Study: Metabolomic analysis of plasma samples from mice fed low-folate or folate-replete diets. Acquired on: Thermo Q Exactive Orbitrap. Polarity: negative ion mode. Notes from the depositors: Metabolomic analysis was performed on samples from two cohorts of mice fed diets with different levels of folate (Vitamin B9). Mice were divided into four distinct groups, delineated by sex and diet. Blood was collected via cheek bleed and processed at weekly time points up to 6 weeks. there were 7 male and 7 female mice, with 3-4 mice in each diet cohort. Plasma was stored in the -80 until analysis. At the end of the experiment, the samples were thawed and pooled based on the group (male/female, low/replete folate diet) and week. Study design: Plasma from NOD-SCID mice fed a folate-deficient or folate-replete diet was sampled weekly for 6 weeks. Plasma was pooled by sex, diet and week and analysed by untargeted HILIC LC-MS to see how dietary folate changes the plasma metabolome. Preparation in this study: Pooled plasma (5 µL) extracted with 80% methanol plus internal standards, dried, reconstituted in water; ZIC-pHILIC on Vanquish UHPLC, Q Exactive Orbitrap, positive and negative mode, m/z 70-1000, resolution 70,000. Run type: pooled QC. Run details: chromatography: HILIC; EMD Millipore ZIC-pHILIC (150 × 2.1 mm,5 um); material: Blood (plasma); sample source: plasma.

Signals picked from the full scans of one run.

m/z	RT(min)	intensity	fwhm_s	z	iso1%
181.060	13.53	6.0e4	22	-	-
269.061	13.53	4.5e4	27	-	-
251.063	13.53	4.5e4	23	-	-
419.151	13.53	4.5e4	19	-	-
356.187	13.53	4.2e4	14	-	-
219.067	13.55	5.3e4	24	-	-
203.089	13.57	2.6e5	27	1	10
185.091	13.57	2.5e5	22	-	-
353.179	13.57	6.4e4	13	-	-
269.073	13.57	5.2e4	23	-	-
331.185	13.59	1.6e5	17	1	17
371.177	13.59	6.9e4	18	1	25
229.081	13.59	4.2e4	24	-	-
153.113	13.61	1.9e5	23	-	-
89.025	13.65	3.8e5	23	-	-
96.009	13.71	4.7e4	65	-	-
125.900	13.79	3.7e4	11	-	-
94.993	13.84	5.8e4	82	-	-
188.940	13.88	5.2e4	21	-	-
228.932	13.88	5.0e4	18	-	-
246.930	13.90	3.8e4	15	-	-
238.128	13.94	4.5e4	243	-	-
80.965	13.98	2.3e5	56	-	-
293.176	14.04	3.1e5	315	-	-
341.193	14.04	1.4e5	22	-	-
319.050	14.04	4.5e4	33	-	-
221.155	14.04	4.4e4	275	-	-
125.900	14.06	6.8e4	33	-	-
121.030	14.08	2.2e5	35	-	-
293.064	14.08	1.0e5	23	-	-
196.058	14.08	5.7e4	24	-	-
279.069	14.08	4.4e4	25	-	-
173.111	14.08	4.3e4	19	-	-
413.163	14.08	3.7e4	19	-	-
178.060	14.10	4.1e5	25	-	-
173.097	14.10	6.6e4	11	-	-
89.025	14.12	3.9e5	23	1	4
80.965	14.12	2.3e5	12	-	-
347.217	14.12	1.5e5	14	1	13
521.329	14.12	1.4e5	12	1	20
